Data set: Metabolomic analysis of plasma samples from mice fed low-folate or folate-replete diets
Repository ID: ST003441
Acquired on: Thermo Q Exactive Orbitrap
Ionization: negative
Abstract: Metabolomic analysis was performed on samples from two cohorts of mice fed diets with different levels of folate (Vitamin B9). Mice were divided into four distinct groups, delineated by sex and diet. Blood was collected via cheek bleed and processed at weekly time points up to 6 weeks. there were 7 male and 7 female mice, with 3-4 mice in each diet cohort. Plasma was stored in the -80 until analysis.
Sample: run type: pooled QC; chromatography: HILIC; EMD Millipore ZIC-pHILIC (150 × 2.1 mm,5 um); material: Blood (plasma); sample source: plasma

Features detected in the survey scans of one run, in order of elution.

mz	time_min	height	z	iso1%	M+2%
155.072	6.31	3.6e4	-	-	-
143.108	6.33	4.2e5	-	-	-
126.905	6.33	4.0e5	-	-	-
217.083	6.33	1.4e5	-	-	-
150.018	6.33	1.3e5	-	-	-
74.991	6.33	6.8e4	-	-	-
316.740	6.33	5.3e4	-	-	-
167.108	6.33	5.2e4	-	-	-
127.997	6.33	5.0e4	-	-	-
188.037	6.33	4.3e4	-	-	-
281.032	6.33	4.0e4	-	-	-
569.167	6.33	3.8e4	-	-	-
527.003	6.33	3.8e4	-	-	-
236.060	6.33	3.5e4	-	-	-
130.040	6.35	1.3e5	-	-	-
241.039	6.35	1.3e5	-	-	-
223.009	6.35	9.3e4	-	-	-
156.014	6.35	8.8e4	-	-	-
249.150	6.35	6.1e4	-	-	-
239.060	6.35	6.1e4	-	-	-
183.103	6.35	5.4e4	-	-	-
348.023	6.35	5.0e4	-	-	-
295.771	6.35	4.4e4	-	-	-
225.089	6.35	4.3e4	-	-	-
596.124	6.35	4.1e4	-	-	-
223.134	6.35	4.0e4	-	-	-
419.012	6.35	3.8e4	-	-	-
279.060	6.37	2.0e5	-	-	-
203.092	6.37	1.4e5	-	-	-
128.040	6.37	1.3e5	-	-	-
339.124	6.37	1.2e5	-	-	-
300.987	6.37	1.1e5	-	-	-
129.033	6.37	8.7e4	-	-	-
243.088	6.37	6.5e4	-	-	-
216.969	6.37	6.4e4	-	-	-
155.108	6.37	6.4e4	-	-	-
128.074	6.37	5.1e4	-	-	-
406.903	6.37	4.3e4	-	-	-
425.113	6.37	4.2e4	-	-	-
289.141	6.39	2.3e5	1	16	-
